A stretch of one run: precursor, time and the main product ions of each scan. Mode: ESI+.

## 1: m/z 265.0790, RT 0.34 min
82.989	5
97.062	4
108.958	24
108.968	32
109.961	17
133.912	12
138.974	100
139.976	23
178.957	8
182.963	90
183.958	14
183.970	10
188.145	4
196.919	4

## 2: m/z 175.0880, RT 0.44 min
70.065	100
70.069	49
71.070	5
84.084	8
85.073	3
92.904	3
111.956	3
112.081	4
130.101	13

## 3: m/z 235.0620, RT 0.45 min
56.049	14
74.060	13
86.059	10
86.064	17
88.042	6
98.059	4
102.056	70
104.070	4
114.057	17
118.085	4
132.067	100
143.084	3
160.059	5
191.156	6

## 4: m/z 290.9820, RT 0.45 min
124.053	30
129.063	63
130.049	74
143.012	59
155.009	87
157.027	71
162.056	33
172.117	77
201.018	100
201.127	34
201.139	51
202.123	99
208.055	35
210.076	25

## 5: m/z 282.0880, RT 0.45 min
81.036	29
88.040	33
97.028	32
120.065	65
122.057	44
143.059	82
144.065	50
152.073	96
182.080	33
198.074	50
198.085	58
200.094	62
218.101	100
246.092	29

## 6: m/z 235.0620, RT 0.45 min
56.051	16
74.058	5
74.067	4
86.060	33
87.031	6
88.039	8
97.028	4
98.059	5
102.055	97
114.054	19
132.065	100
133.069	7
143.090	5
160.060	11

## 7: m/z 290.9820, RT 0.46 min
84.044	29
102.054	21
104.104	23
129.067	100
130.051	32
143.011	51
155.012	42
157.031	33
171.120	22
172.113	30
173.023	32
201.015	63
202.123	34
256.094	25

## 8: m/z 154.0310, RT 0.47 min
70.030	76
80.049	8
81.050	13
82.029	17
84.049	7
85.040	69
96.009	100
97.014	8
108.053	18
109.039	49
109.045	28
136.041	26
136.050	7
137.034	29

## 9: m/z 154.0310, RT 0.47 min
68.012	11
68.019	13
70.025	19
70.032	58
80.051	20
85.040	80
94.030	15
94.065	11
95.060	16
96.008	100
108.045	15
109.038	63
137.030	16
137.039	66

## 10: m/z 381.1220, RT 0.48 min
97.033	8
112.076	10
130.051	13
156.065	65
158.081	9
162.054	11
176.071	8
192.067	10
202.071	70
208.061	100
209.065	7
238.073	17
281.112	8
297.108	28

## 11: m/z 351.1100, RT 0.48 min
81.034	24
97.029	7
112.076	10
130.049	9
134.063	12
136.075	8
156.065	100
162.055	25
164.069	8
180.066	17
202.071	51
208.061	63
226.071	8
251.104	13

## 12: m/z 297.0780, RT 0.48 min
95.012	8
107.049	7
110.061	9
112.074	8
113.091	7
121.044	8
134.061	51
138.060	8
150.036	7
156.065	100
157.069	7
162.056	30
202.072	7
208.063	23

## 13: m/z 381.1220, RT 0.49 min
97.030	15
112.075	8
130.048	12
156.065	76
158.080	10
162.061	9
192.064	21
194.087	11
202.070	69
208.060	100
209.067	10
238.071	19
281.112	8
297.106	24

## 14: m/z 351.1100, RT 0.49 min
81.032	13
81.038	10
112.077	10
130.049	13
134.062	13
156.067	100
158.082	19
162.055	26
164.071	20
180.067	22
202.072	68
208.060	67
226.071	10
251.104	26

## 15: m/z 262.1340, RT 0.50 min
83.085	4
84.045	2
96.044	8
97.028	26
112.112	7
115.039	9
126.055	2
127.039	9
144.065	25
145.052	2
162.076	11
226.143	11
244.154	100
245.157	11

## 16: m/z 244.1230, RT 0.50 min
55.056	5
69.033	10
83.086	16
84.046	9
85.030	7
96.044	24
97.029	100
112.112	13
115.039	23
126.055	7
127.039	19
144.066	41
162.076	9
226.145	11

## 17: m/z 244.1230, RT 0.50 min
69.033	9
83.086	18
84.045	5
85.030	5
96.045	26
97.028	100
98.062	5
112.112	10
115.040	27
126.055	7
127.040	18
144.066	46
162.076	12
226.143	14

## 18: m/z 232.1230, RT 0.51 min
55.055	2
72.045	20
83.086	14
85.029	14
114.055	29
132.065	45
196.135	4
214.144	100
215.146	11

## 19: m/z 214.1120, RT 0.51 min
55.053	6
55.057	9
72.043	82
83.085	49
85.028	92
85.036	20
96.045	18
98.099	18
114.052	100
114.062	25
115.045	8
132.060	29
132.067	53
133.069	7

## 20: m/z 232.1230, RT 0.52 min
72.044	17
83.086	9
83.091	3
84.044	2
85.029	19
114.055	29
115.040	2
132.065	43
214.144	100
215.148	8

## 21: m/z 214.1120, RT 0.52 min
55.055	14
72.045	75
83.085	51
83.093	10
84.047	21
85.029	58
85.035	28
98.102	27
110.093	17
112.123	15
114.053	100
114.060	56
132.063	71
134.103	10

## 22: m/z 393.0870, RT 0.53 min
80.053	4
95.021	4
147.029	7
162.136	4
163.039	5
178.131	8
192.072	5
226.140	13
226.151	12
244.155	100
245.112	5
293.996	5
376.189	9
376.206	10

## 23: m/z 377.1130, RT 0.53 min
139.037	33
148.956	22
178.056	34
215.038	19
216.126	52
231.083	100
231.095	26
238.023	33
261.139	19
279.091	23
281.066	36
288.178	56
297.052	32
359.142	20

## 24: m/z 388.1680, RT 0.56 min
83.084	14
91.046	13
100.113	100
101.121	4
127.037	37
127.047	5
128.046	7
142.916	4
169.999	6
171.036	5
220.935	5
244.095	5
272.132	5
353.192	5

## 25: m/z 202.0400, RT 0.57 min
70.028	16
70.035	12
82.067	21
85.030	15
100.085	10
113.023	8
128.069	8
129.072	7
130.052	6
138.911	8
142.053	12
156.063	100
156.076	13
157.080	7

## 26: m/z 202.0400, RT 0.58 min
70.028	10
82.070	8
85.026	9
86.062	7
110.061	19
111.057	9
111.987	7
123.089	8
128.071	10
142.054	11
156.062	27
156.070	100
157.074	8
170.941	10

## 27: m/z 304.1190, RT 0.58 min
79.054	9
87.043	9
100.038	9
101.074	9
114.051	12
115.059	8
136.938	19
141.108	9
142.093	16
143.036	8
185.091	100
219.083	7
275.125	7
286.137	7

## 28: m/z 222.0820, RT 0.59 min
90.018	7
90.049	6
91.055	83
92.064	7
93.061	6
106.068	10
107.048	31
118.041	34
119.054	18
120.061	17
135.042	100
136.048	12
159.076	12
191.007	7

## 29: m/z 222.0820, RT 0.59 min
58.067	5
90.047	8
91.055	40
92.061	21
107.049	100
118.041	39
119.051	33
122.029	6
133.084	16
135.040	19
135.047	52
140.987	5
148.080	5
163.039	21

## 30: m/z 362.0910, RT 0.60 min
113.038	28
122.055	13
166.052	58
168.064	18
168.073	29
183.039	100
196.064	20
214.064	24
214.073	42
215.075	13
232.070	18
232.081	23
244.078	21
278.082	37

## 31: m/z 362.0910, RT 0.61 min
112.038	12
120.043	12
150.054	16
154.061	63
166.050	48
168.067	30
183.039	100
183.051	39
196.065	13
200.066	13
214.070	30
214.081	12
262.081	14
278.075	16

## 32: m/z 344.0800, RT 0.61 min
96.045	8
122.058	10
154.062	9
164.069	26
166.042	9
167.066	10
168.060	20
182.080	100
182.098	13
183.040	34
183.049	12
202.076	12
215.084	17
260.071	9

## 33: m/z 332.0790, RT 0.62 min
84.088	19
93.033	16
113.033	19
120.045	27
138.057	44
154.050	15
154.060	23
163.048	23
166.045	24
183.041	100
184.060	46
232.074	79
255.082	16
288.082	16

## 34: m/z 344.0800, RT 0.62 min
127.044	10
155.054	10
163.048	9
164.072	40
166.048	23
167.052	9
168.065	45
168.074	33
182.080	100
183.041	57
183.088	15
214.078	21
278.077	11
327.118	11

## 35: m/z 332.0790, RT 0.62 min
93.036	15
120.045	31
138.054	100
138.061	43
140.077	14
154.058	18
163.052	44
166.042	31
166.051	92
183.037	44
183.045	60
184.054	17
232.073	52
233.074	17

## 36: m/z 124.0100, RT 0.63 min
53.039	7
78.037	100
79.033	4
79.039	4
79.044	10
80.024	6
80.049	68
81.026	4
81.045	5
81.054	4
122.032	5

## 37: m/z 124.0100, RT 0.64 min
52.017	3
53.040	3
78.035	100
79.040	6
80.050	81
84.047	9
106.030	3
110.049	7

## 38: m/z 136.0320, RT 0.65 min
55.030	2
65.008	3
67.033	9
79.055	2
91.059	7
92.024	19
93.054	2
94.041	15
94.063	3
109.048	2
119.036	100
120.037	3

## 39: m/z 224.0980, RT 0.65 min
77.037	10
78.044	11
79.057	9
79.061	8
80.061	11
81.061	7
91.054	100
92.061	10
93.056	10
93.066	21
93.071	55
102.046	7
121.065	13
137.974	11

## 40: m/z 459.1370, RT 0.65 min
112.042	19
152.030	27
187.113	11
200.021	10
201.065	13
201.073	19
223.073	8
241.073	100
241.087	48
242.067	15
245.120	12
294.095	10
330.106	15
370.100	23

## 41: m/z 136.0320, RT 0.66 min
67.027	3
67.057	4
68.038	3
77.044	2
82.028	3
82.041	6
92.026	34
93.053	3
94.041	3
109.057	5
117.063	3
119.035	100
120.032	3
122.038	3

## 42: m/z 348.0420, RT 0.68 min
106.033	11
112.108	9
112.997	5
118.091	6
119.036	5
136.057	25
136.065	100
136.072	18
137.065	7
203.046	5
215.034	7
217.085	7
221.102	10
259.027	5

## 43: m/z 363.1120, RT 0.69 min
97.028	13
119.051	8
130.050	23
134.059	9
156.067	100
158.088	16
162.054	11
194.083	8
202.071	66
202.083	17
208.062	66
214.141	26
232.156	7
238.072	10

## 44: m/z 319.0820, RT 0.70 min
107.061	52
112.079	54
116.073	49
117.033	89
129.070	52
154.085	37
156.062	44
180.071	45
199.071	65
200.081	94
229.082	46
244.102	53
245.103	38
245.113	100

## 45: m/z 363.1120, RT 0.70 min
81.032	6
84.044	7
97.028	7
134.061	7
156.066	100
158.083	11
162.055	16
192.070	11
194.083	11
202.073	63
208.060	70
228.088	7
238.070	13
281.113	9

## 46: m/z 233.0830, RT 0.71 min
69.033	5
84.045	100
85.028	6
86.060	35
87.044	47
88.041	3
95.012	3
104.069	6
124.076	24
130.051	26
151.092	7
152.069	10
152.079	3
198.076	13

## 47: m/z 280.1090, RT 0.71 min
72.082	10
84.082	11
97.030	11
102.092	10
112.041	9
118.086	6
150.092	12
180.102	6
196.097	5
198.112	25
202.051	10
216.123	100
217.127	8
244.119	18

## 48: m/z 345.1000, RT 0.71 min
97.029	7
112.072	9
112.079	14
130.055	7
134.063	11
156.067	100
157.066	7
162.054	11
192.061	10
202.068	21
202.078	16
208.058	18
208.071	9
281.130	8

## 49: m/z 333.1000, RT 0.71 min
81.033	13
84.043	15
112.073	13
112.078	27
130.052	10
134.057	11
136.074	12
137.071	12
156.066	100
162.055	33
164.066	9
180.066	9
202.070	36
208.062	34

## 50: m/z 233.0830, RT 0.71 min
69.032	6
73.052	5
84.045	100
86.061	22
87.044	35
104.074	13
124.078	23
130.051	24
152.067	6
152.075	7
152.086	6
198.074	7
215.149	14
216.088	7

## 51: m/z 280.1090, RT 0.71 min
72.083	11
84.080	13
97.029	10
112.041	10
114.090	7
118.087	9
127.041	16
130.087	14
143.059	6
150.094	16
198.113	39
202.055	7
216.123	100
244.120	22

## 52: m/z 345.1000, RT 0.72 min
112.077	23
134.061	29
136.076	35
142.057	20
148.071	21
152.064	24
156.061	41
156.068	100
158.085	35
162.052	23
192.069	25
202.073	22
208.055	27
208.063	35

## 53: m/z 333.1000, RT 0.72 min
81.033	30
84.047	11
97.029	10
112.074	17
112.080	13
136.074	8
136.084	8
156.065	100
157.071	8
162.055	36
164.069	8
180.065	12
202.070	39
208.060	37

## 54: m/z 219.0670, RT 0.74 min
84.043	76
84.048	100
110.064	20
118.923	10
120.086	12
128.070	14
129.070	7
130.050	9
136.995	14
137.074	7
156.067	43
173.053	9
174.090	10
201.043	7

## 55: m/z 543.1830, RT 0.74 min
156.068	12
208.060	29
219.101	9
220.069	10
246.022	7
265.118	6
297.108	100
309.102	11
309.115	8
327.121	10
345.138	7
351.063	10
363.137	7
499.151	9

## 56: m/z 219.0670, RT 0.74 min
82.065	8
84.045	100
85.032	14
85.043	7
101.009	8
105.031	10
123.053	9
128.072	10
130.055	12
133.049	9
140.038	7
146.092	8
156.067	30
201.043	8

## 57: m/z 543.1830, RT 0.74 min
200.066	7
208.062	46
219.096	9
238.078	14
265.130	10
297.110	100
297.124	26
298.108	12
309.109	9
327.123	21
345.128	35
363.147	12
507.181	26
525.200	8

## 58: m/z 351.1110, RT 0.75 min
81.033	33
97.029	17
130.051	25
134.061	24
156.065	100
158.082	11
162.056	31
164.071	18
202.069	68
202.082	9
208.055	20
208.064	59
209.061	12
226.071	10

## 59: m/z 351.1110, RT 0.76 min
81.036	32
97.033	16
112.079	19
114.055	23
156.066	100
157.070	17
158.079	24
162.053	49
180.066	49
202.073	49
208.058	53
208.072	30
236.077	31
251.101	26

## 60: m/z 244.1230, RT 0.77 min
69.037	21
83.084	28
83.091	24
84.045	42
96.042	29
96.049	41
97.029	100
97.037	50
112.111	33
115.040	27
126.055	27
127.041	44
144.066	74
180.067	30

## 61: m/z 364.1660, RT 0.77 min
130.053	11
152.054	23
152.064	19
177.979	11
196.144	11
198.089	11
201.008	16
214.140	100
214.153	28
215.147	26
216.089	20
232.156	25
247.044	11
346.185	13

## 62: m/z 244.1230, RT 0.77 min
69.036	12
83.090	16
84.048	17
96.047	25
97.030	100
98.059	14
115.036	20
116.073	27
126.050	10
127.040	13
127.060	10
144.065	60
152.077	9
226.143	10

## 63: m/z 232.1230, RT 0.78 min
72.045	14
84.045	8
85.027	11
85.033	10
87.030	7
114.051	10
114.058	29
114.092	7
131.059	8
132.066	54
142.049	7
168.104	21
186.110	11
214.144	100

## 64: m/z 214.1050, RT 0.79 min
70.070	19
72.045	24
83.086	44
85.029	100
85.034	40
87.051	20
93.061	30
114.054	49
114.060	58
126.054	31
132.065	55
132.075	27
136.936	21
168.100	20

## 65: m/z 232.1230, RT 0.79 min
72.045	19
83.089	6
84.045	12
84.051	4
85.029	25
85.036	5
87.034	12
114.055	26
132.066	36
132.074	9
168.101	11
186.115	18
214.144	100
215.150	8

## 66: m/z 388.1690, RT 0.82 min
55.067	3
83.083	11
83.089	12
100.112	100
100.120	24
101.116	6
113.056	4
120.053	5
127.041	21
175.989	4
182.018	6
183.040	4
232.072	3
238.069	4

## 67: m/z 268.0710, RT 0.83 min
70.029	7
94.043	6
96.009	6
108.048	8
112.047	7
136.064	100
137.036	15
137.056	9
137.067	7
154.059	9
154.072	7
155.050	16
164.993	6
209.092	9

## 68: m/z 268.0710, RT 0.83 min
94.041	10
110.070	8
113.038	8
114.947	8
121.080	8
135.919	8
136.059	43
136.065	100
137.025	7
137.063	10
138.013	29
155.059	14
164.995	8
179.037	8

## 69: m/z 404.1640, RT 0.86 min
81.068	6
81.074	13
95.096	8
98.094	42
98.103	37
116.107	100
117.117	12
128.073	10
185.964	9
198.009	7
258.944	7
260.936	7
288.022	7
404.166	11

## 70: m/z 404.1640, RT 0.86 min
81.069	12
90.052	8
98.095	9
98.100	12
98.105	9
99.102	9
116.106	100
116.113	30
117.111	9
127.043	12
181.095	14
247.068	12
386.136	7
386.188	10

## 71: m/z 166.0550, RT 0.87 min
84.961	16
94.066	11
103.054	32
107.064	11
120.083	100
121.086	55
121.094	38
137.034	12
148.075	10
148.086	10
149.049	20
149.064	10
149.076	19
151.064	23

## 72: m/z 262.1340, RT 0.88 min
84.043	5
96.041	6
96.048	13
97.031	19
112.111	13
115.042	10
127.038	13
127.047	6
130.049	9
144.066	21
162.079	9
226.140	10
226.152	6
244.155	100

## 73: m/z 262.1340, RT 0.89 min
83.085	7
84.046	6
96.044	18
97.028	22
112.113	12
115.044	7
126.054	5
130.051	9
144.065	21
145.052	5
162.078	5
226.145	18
244.154	100
245.156	10

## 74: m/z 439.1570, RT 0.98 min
130.055	8
130.093	6
152.066	6
172.985	6
231.086	100
232.966	8
245.035	11
245.081	7
247.051	38
247.063	12
248.051	10
258.136	10
261.143	7
367.101	12

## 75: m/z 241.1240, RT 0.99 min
84.076	18
84.083	42
84.090	15
99.101	18
114.055	15
123.075	28
126.058	14
128.105	67
128.112	32
139.053	13
139.080	13
144.110	16
168.112	12
196.096	100

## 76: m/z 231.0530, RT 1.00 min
55.054	4
72.044	13
72.052	5
83.086	7
85.028	9
85.033	4
94.067	3
98.100	3
114.054	33
115.042	7
132.067	39
196.136	5
214.144	100
214.156	13

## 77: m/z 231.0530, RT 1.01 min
55.054	2
55.059	4
72.044	14
83.084	3
83.089	12
85.029	22
86.061	4
96.044	3
100.112	3
114.055	32
132.066	34
196.135	4
214.143	100

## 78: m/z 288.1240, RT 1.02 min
72.048	10
86.103	15
110.064	20
126.066	19
126.943	12
127.040	21
128.067	39
128.074	100
129.072	12
140.993	14
173.095	27
193.099	13
201.012	19
270.150	15

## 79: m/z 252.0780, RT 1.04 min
110.103	19
119.047	10
122.981	10
136.062	100
137.067	10
138.004	14
139.072	9
145.049	9
148.031	9
149.016	10
150.022	18
164.996	17
219.034	9
235.106	7

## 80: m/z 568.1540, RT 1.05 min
128.074	10
134.034	11
150.029	6
185.041	9
213.980	6
280.089	73
297.071	6
301.077	6
311.077	100
312.074	13
434.532	6
497.087	6
504.992	7
551.188	11

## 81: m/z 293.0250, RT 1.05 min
91.053	16
94.989	14
98.978	100
110.981	14
124.990	16
134.974	18
159.004	16
164.105	14
170.118	14
201.007	35
210.113	17
230.143	15
247.046	54
248.064	30

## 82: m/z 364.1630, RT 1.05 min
73.032	22
95.044	10
95.051	14
112.075	11
124.099	11
132.068	15
156.060	9
156.067	13
156.074	13
214.144	100
222.085	15
238.077	14
334.088	10
346.207	15

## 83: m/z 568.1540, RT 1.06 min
100.114	10
149.018	16
185.043	16
280.079	23
280.095	68
285.054	12
306.126	24
311.077	100
350.121	8
360.065	22
361.001	12
389.123	8
404.043	13
418.974	8

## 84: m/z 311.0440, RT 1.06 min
85.030	14
97.028	8
97.077	8
133.064	7
142.966	7
148.079	9
149.022	100
150.059	6
152.063	12
185.041	42
185.050	23
201.011	9
218.981	18
247.051	12

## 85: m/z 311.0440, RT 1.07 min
97.025	7
108.049	6
112.076	8
139.011	9
143.004	10
145.051	5
149.022	100
150.019	6
157.012	9
185.037	9
185.048	35
186.044	5
201.008	5
201.015	8

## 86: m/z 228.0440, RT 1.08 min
70.066	23
70.073	5
92.004	8
98.063	6
98.977	26
100.932	5
101.007	6
110.971	4
110.977	8
124.077	4
124.991	8
140.985	14
142.087	100
158.996	6

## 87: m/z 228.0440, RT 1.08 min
70.066	32
85.029	8
86.001	12
98.972	8
98.978	26
99.013	8
110.971	12
110.978	22
114.056	7
114.094	7
124.082	6
124.989	12
140.984	8
142.088	100

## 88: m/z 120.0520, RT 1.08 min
77.040	100
78.026	4
78.040	7
78.044	5
91.053	17
93.061	4
93.071	10
102.045	3
103.058	49

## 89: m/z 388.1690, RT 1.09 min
83.081	14
100.112	100
100.117	39
101.121	9
127.039	24
157.979	5
164.967	6
180.961	26
207.051	6
208.062	5
213.095	6
239.972	5
267.075	6
279.000	9

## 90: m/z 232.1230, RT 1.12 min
55.058	4
72.042	12
72.048	8
83.084	11
83.094	6
85.027	14
85.033	8
114.055	45
132.066	59
133.064	3
153.118	5
169.010	4
196.138	4
214.144	100

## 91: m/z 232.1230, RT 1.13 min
72.044	21
72.051	4
83.084	9
83.091	2
85.025	6
85.029	15
114.053	31
115.041	5
130.059	4
132.066	41
132.074	8
214.144	100
215.146	7
215.157	3

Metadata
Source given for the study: cover crops
Preparation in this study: Root exudates analyzed by UPLC coupled to Xevo G2-XS Q-TOF mass spectrometer in fast DDA mode.
Study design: Root exudates of about 19 cover crop species were profiled by untapped LC-MS/MS in data-dependent acquisition mode. Each species has about three replicates, alongside pooled QC and blank samples. The design supports comparing exudate profiles between species.
Material: root exudate
Title: CoverCrop RootExudates LCMS/MS DDA
